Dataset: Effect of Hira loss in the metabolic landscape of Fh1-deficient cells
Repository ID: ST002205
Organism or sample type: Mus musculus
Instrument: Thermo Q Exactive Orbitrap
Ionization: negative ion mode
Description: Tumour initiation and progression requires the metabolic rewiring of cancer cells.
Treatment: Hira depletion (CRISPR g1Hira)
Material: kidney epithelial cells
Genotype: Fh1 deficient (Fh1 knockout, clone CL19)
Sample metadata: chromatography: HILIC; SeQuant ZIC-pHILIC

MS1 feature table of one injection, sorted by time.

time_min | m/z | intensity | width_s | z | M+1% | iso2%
3.11 | 364.038 | 1.3e5 | 8 | - | - | -
3.11 | 198.955 | 9.7e4 | 40 | - | - | -
3.13 | 270.739 | 1.3e5 | 50 | - | - | -
3.15 | 216.088 | 1.7e5 | 16 | - | - | -
3.15 | 339.984 | 1.4e5 | 9 | - | - | -
3.17 | 79.956 | 1.1e5 | 19 | - | - | -
3.17 | 167.054 | 8.8e4 | 6 | - | - | -
3.19 | 208.119 | 2.4e5 | 12 | - | - | -
3.19 | 106.041 | 1.5e5 | 9 | - | - | -
3.19 | 194.046 | 9.2e4 | 12 | - | - | -
3.21 | 128.032 | 1.5e5 | 10 | - | - | -
3.21 | 337.162 | 1.0e5 | 10 | - | - | -
3.21 | 190.037 | 7.9e4 | 10 | - | - | -
3.21 | 202.073 | 7.8e4 | 19 | - | - | -
3.23 | 112.052 | 7.2e5 | 5 | - | - | -
3.23 | 80.917 | 1.9e5 | 29 | - | - | -
3.23 | 139.999 | 9.1e4 | 7 | - | - | -
3.23 | 93.019 | 7.9e4 | 59 | - | - | -
3.25 | 221.013 | 4.0e5 | 8 | - | - | -
3.25 | 128.040 | 2.0e5 | 28 | - | - | -
3.25 | 256.920 | 1.7e5 | 7 | - | - | -
3.25 | 74.025 | 1.2e5 | 17 | - | - | -
3.25 | 128.042 | 1.0e5 | 22 | - | - | -
3.27 | 84.951 | 4.0e5 | 7 | - | - | -
3.27 | 199.073 | 8.0e4 | 10 | - | - | -
3.27 | 142.917 | 7.7e4 | 49 | - | - | -
3.29 | 181.051 | 7.7e5 | 10 | 1 | 11 | -
3.29 | 196.029 | 2.5e5 | 9 | - | - | -
3.29 | 97.030 | 8.9e4 | 31 | - | - | -
3.29 | 227.961 | 7.6e4 | 21 | - | - | -
3.31 | 130.087 | 7.9e5 | 10 | - | - | -
3.33 | 89.021 | 3.8e5 | 5 | - | - | -
3.33 | 150.023 | 9.6e4 | 8 | - | - | -
3.35 | 379.979 | 2.0e5 | 46 | - | - | -
3.35 | 89.019 | 8.5e4 | 14 | - | - | -
3.37 | 140.072 | 9.8e5 | 30 | - | - | -
3.37 | 303.001 | 2.0e5 | 46 | - | - | -
3.37 | 187.033 | 1.4e5 | 6 | - | - | -
3.37 | 192.002 | 9.2e4 | 12 | - | - | -
3.38 | 115.021 | 3.6e5 | 13 | - | - | -
3.38 | 211.009 | 1.5e5 | 13 | - | - | -
3.38 | 133.032 | 1.3e5 | 12 | - | - | -
3.40 | 192.998 | 3.2e5 | 13 | - | - | -
3.40 | 217.053 | 1.4e5 | 10 | - | - | -
3.42 | 221.013 | 4.9e5 | 12 | - | - | -
3.42 | 73.029 | 4.2e5 | 53 | - | - | -
3.42 | 366.964 | 2.8e5 | 8 | - | - | -
3.42 | 254.883 | 2.6e5 | 14 | - | - | -
3.42 | 78.919 | 2.4e5 | 72 | - | - | -
3.42 | 303.998 | 1.6e5 | 44 | - | - | -
3.42 | 348.954 | 1.3e5 | 7 | - | - | -
3.42 | 271.976 | 1.2e5 | 9 | - | - | -
3.42 | 114.025 | 8.2e4 | 7 | - | - | -
3.42 | 361.968 | 7.7e4 | 6 | - | - | -
3.44 | 288.987 | 8.8e5 | 12 | - | - | -
3.44 | 147.045 | 8.6e5 | 5 | - | - | -
3.44 | 194.906 | 3.4e5 | 67 | - | - | -
3.44 | 343.064 | 2.7e5 | 21 | - | - | -
3.44 | 269.980 | 2.5e5 | 12 | - | - | -
3.44 | 287.990 | 2.3e5 | 12 | - | - | -
3.44 | 252.885 | 1.8e5 | 36 | - | - | -
3.44 | 128.029 | 1.5e5 | 45 | - | - | -
3.44 | 313.932 | 1.4e5 | 9 | - | - | -
3.44 | 170.102 | 1.3e5 | 31 | - | - | -
3.44 | 289.986 | 1.2e5 | 14 | - | - | -
3.44 | 224.791 | 1.2e5 | 74 | - | - | -
3.44 | 235.073 | 1.0e5 | 10 | - | - | -
3.44 | 312.973 | 1.0e5 | 37 | - | - | -
3.44 | 244.064 | 9.4e4 | 9 | - | - | -
3.44 | 245.067 | 8.8e4 | 15 | - | - | -
3.44 | 322.041 | 8.0e4 | 7 | - | - | -
3.44 | 336.899 | 7.7e4 | 8 | - | - | -
3.44 | 196.062 | 7.5e4 | 9 | - | - | -
3.46 | 136.992 | 6.8e5 | 64 | - | - | -
3.46 | 375.160 | 3.2e5 | 9 | - | - | -
3.46 | 80.965 | 2.9e5 | 17 | - | - | -
3.46 | 222.045 | 2.5e5 | 9 | - | - | -
3.46 | 315.097 | 1.8e5 | 15 | - | - | -
3.46 | 461.161 | 1.6e5 | 16 | - | - | -
3.46 | 419.012 | 1.6e5 | 20 | - | - | -
3.46 | 307.167 | 1.4e5 | 17 | - | - | -
3.46 | 232.925 | 1.3e5 | 9 | - | - | -
3.46 | 136.041 | 9.7e4 | 3 | - | - | -
3.46 | 208.935 | 9.4e4 | 12 | - | - | -
3.46 | 204.065 | 9.4e4 | 8 | - | - | -
3.46 | 89.034 | 9.3e4 | 9 | - | - | -
3.46 | 172.062 | 9.2e4 | 15 | - | - | -
3.46 | 260.060 | 8.0e4 | 7 | - | - | -
3.46 | 195.906 | 7.6e4 | 13 | - | - | -
3.48 | 184.062 | 6.4e5 | 72 | - | - | -
3.48 | 233.084 | 4.0e5 | 8 | - | - | -
3.48 | 148.062 | 1.7e5 | 12 | - | - | -
3.48 | 115.921 | 1.3e5 | 6 | - | - | -
3.48 | 165.069 | 1.2e5 | 9 | - | - | -
3.48 | 353.116 | 1.1e5 | 10 | - | - | -
3.48 | 192.067 | 9.9e4 | 9 | - | - | -
3.48 | 232.088 | 9.2e4 | 7 | - | - | -
3.48 | 210.077 | 9.0e4 | 16 | - | - | -
3.48 | 317.140 | 8.0e4 | 17 | - | - | -
3.48 | 416.015 | 7.7e4 | 6 | - | - | -
3.50 | 187.073 | 3.0e5 | 17 | - | - | -
3.50 | 310.130 | 2.2e5 | 15 | - | - | -
3.50 | 351.133 | 2.1e5 | 9 | - | - | -
3.50 | 342.136 | 1.8e5 | 16 | - | - | -
3.50 | 243.063 | 1.7e5 | 10 | - | - | -
3.50 | 220.793 | 1.4e5 | 63 | - | - | -
3.50 | 325.157 | 1.3e5 | 12 | - | - | -
3.50 | 244.120 | 1.1e5 | 13 | - | - | -
3.50 | 418.188 | 1.0e5 | 14 | - | - | -
3.50 | 190.016 | 9.6e4 | 72 | - | - | -
3.50 | 196.098 | 9.2e4 | 16 | - | - | -
3.50 | 201.088 | 8.6e4 | 7 | - | - | -
3.50 | 344.151 | 8.4e4 | 21 | - | - | -
3.50 | 327.109 | 8.1e4 | 9 | - | - | -
3.50 | 178.844 | 7.9e4 | 10 | - | - | -
3.52 | 306.059 | 4.3e5 | 8 | - | - | -
3.52 | 372.106 | 3.9e5 | 10 | - | - | -
3.52 | 189.058 | 2.4e5 | 9 | - | - | -
3.52 | 229.083 | 1.7e5 | 10 | - | - | -
3.52 | 408.142 | 1.7e5 | 7 | - | - | -
3.52 | 194.119 | 1.3e5 | 16 | - | - | -
3.52 | 203.068 | 1.2e5 | 15 | - | - | -
3.52 | 270.099 | 1.1e5 | 19 | - | - | -
3.52 | 276.040 | 1.1e5 | 7 | - | - | -
3.52 | 300.146 | 1.0e5 | 6 | - | - | -
3.52 | 449.179 | 9.3e4 | 9 | - | - | -
3.52 | 230.115 | 9.2e4 | 14 | - | - | -
3.52 | 324.987 | 8.5e4 | 8 | - | - | -
3.54 | 87.045 | 1.0e6 | 41 | - | - | -
3.54 | 210.045 | 1.8e5 | 21 | - | - | -
3.54 | 204.088 | 1.2e5 | 12 | - | - | -
3.54 | 317.018 | 1.1e5 | 10 | - | - | -
3.54 | 510.247 | 1.1e5 | 21 | - | - | -
3.54 | 374.121 | 9.7e4 | 8 | - | - | -
3.54 | 110.976 | 8.4e4 | 9 | - | - | -
3.54 | 223.040 | 8.1e4 | 9 | - | - | -
3.54 | 322.989 | 8.0e4 | 8 | - | - | -
3.54 | 329.125 | 7.4e4 | 10 | - | - | -
3.56 | 239.040 | 3.2e5 | 12 | - | - | -
3.56 | 80.917 | 2.3e5 | 21 | - | - | -
3.56 | 342.087 | 1.5e5 | 9 | - | - | -
3.56 | 161.063 | 1.1e5 | 8 | - | - | -
3.58 | 93.035 | 1.0e6 | 6 | - | - | -
3.58 | 71.014 | 1.5e5 | 79 | - | - | -
3.58 | 264.109 | 1.1e5 | 8 | - | - | -
3.58 | 279.126 | 7.5e4 | 6 | - | - | -
3.58 | 245.078 | 7.5e4 | 7 | - | - | -
3.60 | 91.040 | 9.7e5 | 13 | - | - | -
3.60 | 138.020 | 8.7e5 | 29 | - | - | -
3.60 | 117.037 | 1.2e5 | 12 | - | - | -
3.60 | 234.992 | 7.5e4 | 8 | - | - | -
3.62 | 156.964 | 3.8e5 | 8 | - | - | -
3.62 | 128.030 | 2.0e5 | 6 | - | - | -
3.62 | 125.900 | 1.2e5 | 24 | - | - | -
3.62 | 83.025 | 7.6e4 | 9 | - | - | -
3.62 | 328.046 | 7.4e4 | 9 | - | - | -
3.64 | 320.011 | 8.9e4 | 12 | - | - | -
3.66 | 166.041 | 8.6e4 | 34 | - | - | -
3.67 | 268.946 | 4.2e5 | 8 | - | - | -
3.67 | 257.078 | 1.7e5 | 43 | - | - | -
3.67 | 346.924 | 1.6e5 | 8 | - | - | -
3.67 | 166.047 | 7.8e4 | 10 | - | - | -
3.67 | 122.976 | 7.7e4 | 15 | - | - | -
3.69 | 196.029 | 7.9e4 | 24 | - | - | -
3.71 | 156.989 | 2.1e5 | 9 | - | - | -
3.71 | 79.956 | 7.7e4 | 23 | - | - | -
3.73 | 235.040 | 1.2e5 | 13 | - | - | -
3.73 | 167.054 | 1.1e5 | 63 | - | - | -
3.73 | 168.059 | 8.7e4 | 14 | - | - | -
3.75 | 106.041 | 1.2e5 | 5 | - | - | -
3.75 | 83.025 | 1.2e5 | 6 | - | - | -
3.79 | 166.062 | 9.2e4 | 16 | - | - | -
3.81 | 273.077 | 4.7e5 | 10 | - | - | -
3.81 | 224.763 | 9.8e4 | 27 | - | - | -
3.83 | 356.172 | 9.8e4 | 15 | - | - | -
3.83 | 251.032 | 8.4e4 | 8 | - | - | -
3.85 | 247.094 | 1.6e5 | 9 | - | - | -
3.85 | 213.186 | 9.0e4 | 33 | - | - | -
3.85 | 219.164 | 8.8e4 | 7 | - | - | -
3.85 | 79.956 | 8.8e4 | 7 | - | - | -
3.85 | 237.951 | 8.1e4 | 13 | - | - | -
3.85 | 169.124 | 7.7e4 | 19 | - | - | -
3.87 | 444.200 | 6.9e5 | 15 | 1 | 23 | 5
3.87 | 313.932 | 4.6e5 | 15 | - | - | -
3.87 | 295.921 | 7.9e4 | 10 | - | - | -
3.89 | 213.013 | 4.5e5 | 16 | - | - | -
3.89 | 449.179 | 2.1e5 | 9 | 1 | 24 | -
3.89 | 125.900 | 1.4e5 | 10 | - | - | -
3.89 | 152.003 | 1.3e5 | 16 | - | - | -
3.89 | 222.765 | 1.2e5 | 27 | - | - | -
3.89 | 314.931 | 7.4e4 | 13 | - | - | -
3.91 | 128.030 | 5.5e5 | 17 | - | - | -
3.91 | 130.091 | 2.2e5 | 7 | - | - | -
3.91 | 418.188 | 1.1e5 | 10 | - | - | -
3.91 | 300.121 | 8.9e4 | 13 | - | - | -
3.93 | 280.079 | 3.9e5 | 12 | - | - | -
3.93 | 236.060 | 1.3e5 | 9 | - | - | -
3.93 | 236.954 | 1.1e5 | 16 | - | - | -
3.93 | 465.189 | 1.0e5 | 5 | - | - | -
3.93 | 217.072 | 8.4e4 | 28 | - | - | -
3.93 | 132.868 | 7.5e4 | 8 | - | - | -
3.95 | 191.031 | 1.9e5 | 13 | - | - | -
3.95 | 131.084 | 1.5e5 | 14 | - | - | -
3.95 | 325.157 | 1.5e5 | 8 | - | - | -
3.95 | 125.900 | 1.1e5 | 17 | - | - | -
3.95 | 503.208 | 1.0e5 | 10 | - | - | -
3.95 | 221.150 | 9.4e4 | 42 | - | - | -
3.95 | 252.136 | 8.4e4 | 9 | - | - | -
3.97 | 128.030 | 9.7e5 | 7 | - | - | -
3.97 | 550.213 | 2.3e5 | 15 | - | - | -
3.97 | 210.077 | 1.2e5 | 9 | - | - | -
3.97 | 317.140 | 1.1e5 | 7 | - | - | -
3.97 | 701.237 | 9.5e4 | 14 | - | - | -
3.97 | 201.041 | 8.7e4 | 10 | - | - | -
3.97 | 329.160 | 7.5e4 | 10 | - | - | -
3.97 | 271.120 | 7.5e4 | 9 | - | - | -
3.98 | 303.998 | 2.8e5 | 17 | - | - | -
3.98 | 490.149 | 2.8e5 | 14 | - | - | -
3.98 | 128.026 | 2.0e5 | 10 | - | - | -
3.98 | 185.093 | 1.3e5 | 33 | - | - | -
3.98 | 385.151 | 1.0e5 | 6 | - | - | -
3.98 | 314.141 | 9.6e4 | 8 | - | - | -
3.98 | 327.998 | 8.2e4 | 16 | - | - | -
4.00 | 279.060 | 9.7e5 | 15 | 1 | 11 | -
4.00 | 150.017 | 4.6e5 | 20 | - | - | -
4.00 | 303.001 | 3.3e5 | 18 | 1 | 22 | -
4.00 | 342.135 | 2.8e5 | 18 | 1 | 13 | -
4.00 | 379.979 | 2.6e5 | 17 | - | - | -
4.00 | 239.112 | 2.4e5 | 23 | - | - | -
4.00 | 510.247 | 2.2e5 | 14 | - | - | -
4.00 | 282.099 | 2.0e5 | 28 | - | - | -
4.00 | 194.119 | 1.6e5 | 17 | - | - | -
4.00 | 215.093 | 1.4e5 | 5 | - | - | -
4.00 | 88.040 | 1.3e5 | 43 | - | - | -
4.00 | 391.049 | 1.2e5 | 12 | - | - | -
4.00 | 325.185 | 1.1e5 | 24 | - | - | -
4.00 | 141.075 | 1.1e5 | 24 | - | - | -
4.02 | 129.033 | 6.1e5 | 13 | - | - | -
4.02 | 297.010 | 1.5e5 | 12 | - | - | -
4.02 | 82.030 | 1.4e5 | 14 | - | - | -
4.02 | 430.085 | 1.2e5 | 6 | - | - | -
4.02 | 138.056 | 9.2e4 | 3 | - | - | -
4.02 | 283.083 | 8.4e4 | 7 | - | - | -
4.02 | 226.013 | 8.1e4 | 12 | - | - | -
4.04 | 227.961 | 3.6e5 | 14 | - | - | -
4.04 | 158.083 | 2.6e5 | 24 | - | - | -
4.04 | 71.014 | 1.5e5 | 6 | - | - | -
4.04 | 299.008 | 1.4e5 | 12 | - | - | -
4.04 | 85.004 | 1.1e5 | 7 | - | - | -
4.04 | 366.168 | 1.0e5 | 7 | - | - | -
4.04 | 268.780 | 8.6e4 | 8 | - | - | -
4.06 | 128.073 | 3.0e5 | 16 | - | - | -
4.06 | 128.043 | 2.4e5 | 16 | - | - | -
4.06 | 128.028 | 2.0e5 | 16 | - | - | -
4.06 | 128.046 | 1.7e5 | 13 | - | - | -
4.06 | 266.152 | 9.1e4 | 15 | - | - | -
4.06 | 317.125 | 8.2e4 | 14 | - | - | -
4.06 | 299.114 | 7.5e4 | 9 | - | - | -
4.08 | 127.998 | 2.6e5 | 17 | - | - | -
4.08 | 128.075 | 2.6e5 | 9 | - | - | -
4.08 | 130.042 | 2.1e5 | 15 | - | - | -
4.08 | 122.976 | 1.4e5 | 20 | - | - | -
4.08 | 128.019 | 1.4e5 | 7 | - | - | -
4.08 | 128.052 | 1.4e5 | 6 | - | - | -
4.08 | 128.049 | 1.1e5 | 12 | - | - | -
4.08 | 128.054 | 9.4e4 | 8 | - | - | -
4.08 | 79.956 | 9.2e4 | 14 | - | - | -
4.08 | 113.036 | 8.5e4 | 12 | - | - | -
4.08 | 195.906 | 8.2e4 | 5 | - | - | -
4.10 | 126.905 | 9.9e5 | 9 | - | - | -
4.10 | 111.020 | 9.9e5 | 15 | - | - | -
4.10 | 314.728 | 1.8e5 | 10 | - | - | -
4.10 | 130.051 | 1.4e5 | 23 | - | - | -
4.10 | 215.838 | 7.5e4 | 8 | - | - | -
4.12 | 93.009 | 1.0e5 | 12 | - | - | -
4.14 | 115.004 | 8.2e5 | 10 | - | - | -
4.14 | 171.078 | 9.0e4 | 8 | - | - | -
4.14 | 99.022 | 8.9e4 | 8 | - | - | -
4.14 | 171.020 | 8.6e4 | 18 | - | - | -
4.16 | 140.987 | 4.6e5 | 10 | - | - | -
4.16 | 317.080 | 2.4e5 | 32 | - | - | -
4.16 | 145.015 | 8.3e4 | 15 | - | - | -
4.18 | 189.088 | 1.8e5 | 14 | - | - | -
4.18 | 125.900 | 1.3e5 | 17 | - | - | -
4.18 | 165.077 | 1.0e5 | 11 | - | - | -
4.18 | 170.046 | 7.9e4 | 69 | - | - | -
4.20 | 208.029 | 4.7e5 | 17 | - | - | -
4.20 | 130.082 | 1.3e5 | 5 | - | - | -
4.20 | 223.134 | 1.2e5 | 11 | - | - | -
4.20 | 168.059 | 9.2e4 | 12 | - | - | -
4.20 | 219.165 | 9.2e4 | 7 | - | - | -
4.22 | 253.051 | 3.0e5 | 16 | - | - | -
4.22 | 130.051 | 1.0e5 | 6 | - | - | -
4.22 | 79.956 | 7.4e4 | 8 | - | - | -
4.28 | 130.082 | 2.4e5 | 15 | - | - | -
4.29 | 116.072 | 5.6e5 | 20 | - | - | -
4.29 | 71.014 | 3.5e5 | 15 | - | - | -
4.29 | 328.156 | 2.9e5 | 13 | 1 | 25 | -
4.29 | 130.092 | 2.3e5 | 12 | - | - | -
4.29 | 211.062 | 1.9e5 | 111 | - | - | -
4.29 | 195.045 | 1.7e5 | 14 | - | - | -
4.29 | 224.791 | 1.4e5 | 113 | - | - | -
4.29 | 146.039 | 1.1e5 | 5 | - | - | -
4.29 | 130.095 | 1.0e5 | 48 | - | - | -
4.29 | 145.062 | 8.6e4 | 14 | - | - | -
4.31 | 116.035 | 8.1e5 | 19 | - | - | -
4.31 | 304.053 | 4.3e5 | 10 | - | - | -
4.31 | 144.030 | 4.2e5 | 14 | - | - | -
4.31 | 178.072 | 3.3e5 | 14 | - | - | -
4.31 | 130.083 | 2.9e5 | 12 | - | - | -
4.31 | 132.092 | 1.6e5 | 12 | - | - | -
4.31 | 220.793 | 1.4e5 | 17 | - | - | -
4.31 | 130.094 | 1.2e5 | 12 | - | - | -
4.31 | 341.176 | 9.6e4 | 9 | - | - | -
4.31 | 176.844 | 9.3e4 | 16 | - | - | -
4.31 | 139.051 | 8.9e4 | 8 | - | - | -
4.31 | 344.151 | 8.7e4 | 13 | - | - | -
4.31 | 314.141 | 7.7e4 | 19 | - | - | -
4.33 | 381.204 | 5.5e5 | 17 | 1 | 20 | -
4.33 | 130.093 | 3.3e5 | 10 | - | - | -
4.33 | 269.104 | 3.1e5 | 68 | - | - | -
4.33 | 386.183 | 2.2e5 | 28 | 1 | 24 | -
4.33 | 130.083 | 2.2e5 | 7 | - | - | -
4.33 | 222.792 | 2.1e5 | 44 | - | - | -
4.33 | 104.035 | 1.9e5 | 17 | - | - | -
4.33 | 131.085 | 1.6e5 | 12 | - | - | -
4.33 | 325.157 | 1.5e5 | 15 | - | - | -
4.33 | 275.093 | 1.3e5 | 26 | - | - | -
4.33 | 317.140 | 1.1e5 | 24 | - | - | -
4.33 | 132.868 | 1.1e5 | 28 | - | - | -
4.33 | 177.092 | 9.8e4 | 83 | - | - | -
4.33 | 260.130 | 8.8e4 | 27 | - | - | -
4.33 | 361.039 | 7.9e4 | 15 | - | - | -
4.33 | 273.077 | 7.6e4 | 13 | - | - | -
4.33 | 130.127 | 7.6e4 | 8 | - | - | -
4.33 | 178.844 | 7.4e4 | 16 | - | - | -
4.35 | 239.093 | 2.6e5 | 104 | - | - | -
4.35 | 126.020 | 2.4e5 | 15 | - | - | -
4.35 | 307.167 | 1.4e5 | 31 | - | - | -
4.35 | 308.058 | 1.0e5 | 33 | - | - | -
4.35 | 261.114 | 1.0e5 | 118 | - | - | -
4.35 | 166.062 | 1.0e5 | 11 | - | - | -
4.37 | 125.901 | 1.4e5 | 15 | - | - | -
4.37 | 380.132 | 7.6e4 | 10 | - | - | -
4.39 | 74.025 | 4.2e5 | 20 | - | - | -
4.39 | 123.971 | 1.0e5 | 10 | - | - | -
4.39 | 313.005 | 8.1e4 | 12 | - | - | -
4.39 | 143.046 | 7.8e4 | 13 | - | - | -
4.41 | 147.049 | 9.4e5 | 17 | 1 | 17 | -
4.41 | 296.074 | 1.7e5 | 15 | - | - | -
4.41 | 233.078 | 1.2e5 | 15 | - | - | -
4.41 | 146.051 | 9.7e4 | 19 | - | - | -
4.41 | 137.987 | 7.4e4 | 29 | - | - | -
4.43 | 267.074 | 9.5e4 | 16 | - | - | -
4.43 | 95.025 | 8.6e4 | 43 | - | - | -
4.45 | 320.012 | 7.6e5 | 19 | 1 | 9 | -
4.45 | 146.041 | 1.2e5 | 15 | - | - | -
4.45 | 397.989 | 1.1e5 | 16 | - | - | -
4.45 | 146.041 | 1.0e5 | 9 | - | - | -
4.45 | 176.003 | 8.9e4 | 16 | - | - | -
4.45 | 357.135 | 8.3e4 | 16 | - | - | -
4.45 | 315.003 | 7.9e4 | 16 | - | - | -
4.49 | 127.051 | 8.1e4 | 53 | - | - | -
4.53 | 194.906 | 4.0e5 | 104 | - | - | -
4.53 | 173.082 | 1.1e5 | 41 | - | - | -
4.53 | 121.041 | 8.0e4 | 137 | - | - | -
4.55 | 359.133 | 2.3e5 | 19 | - | - | -
4.55 | 178.816 | 1.5e5 | 44 | - | - | -
4.55 | 176.818 | 9.5e4 | 75 | - | - | -
4.55 | 298.957 | 8.7e4 | 14 | - | - | -
4.57 | 129.092 | 9.8e5 | 113 | - | - | -
4.57 | 125.900 | 1.1e5 | 6 | - | - | -
4.57 | 282.994 | 8.1e4 | 25 | - | - | -
4.57 | 445.203 | 7.5e4 | 22 | - | - | -
4.57 | 115.921 | 7.5e4 | 28 | - | - | -
4.59 | 137.025 | 1.6e5 | 27 | - | - | -
4.59 | 180.813 | 9.2e4 | 31 | - | - | -
4.59 | 141.056 | 7.7e4 | 138 | - | - | -
4.59 | 169.066 | 7.5e4 | 140 | - | - | -
4.60 | 192.034 | 4.6e5 | 20 | - | - | -
4.60 | 319.077 | 3.2e5 | 13 | - | - | -
4.60 | 80.917 | 2.7e5 | 33 | - | - | -
4.60 | 149.043 | 1.3e5 | 8 | - | - | -
4.60 | 155.002 | 1.2e5 | 111 | - | - | -
4.60 | 188.037 | 1.1e5 | 16 | - | - | -
4.60 | 530.256 | 9.1e4 | 13 | - | - | -
4.62 | 203.068 | 7.9e5 | 17 | 1 | 8 | -
4.62 | 136.992 | 6.3e5 | 64 | - | - | -
4.62 | 444.200 | 3.6e5 | 22 | - | - | -
4.62 | 399.987 | 2.4e5 | 15 | - | - | -
4.62 | 100.041 | 1.6e5 | 33 | - | - | -
4.62 | 172.993 | 1.5e5 | 117 | - | - | -
4.62 | 461.161 | 1.4e5 | 41 | 1 | 29 | -
4.62 | 219.099 | 1.3e5 | 15 | - | - | -
4.62 | 366.000 | 1.3e5 | 19 | - | - | -
4.62 | 337.088 | 1.1e5 | 14 | - | - | -
4.62 | 284.992 | 8.7e4 | 17 | - | - | -
4.64 | 173.057 | 1.9e5 | 16 | - | - | -
4.64 | 311.170 | 1.4e5 | 46 | - | - | -
4.64 | 244.120 | 1.1e5 | 109 | - | - | -
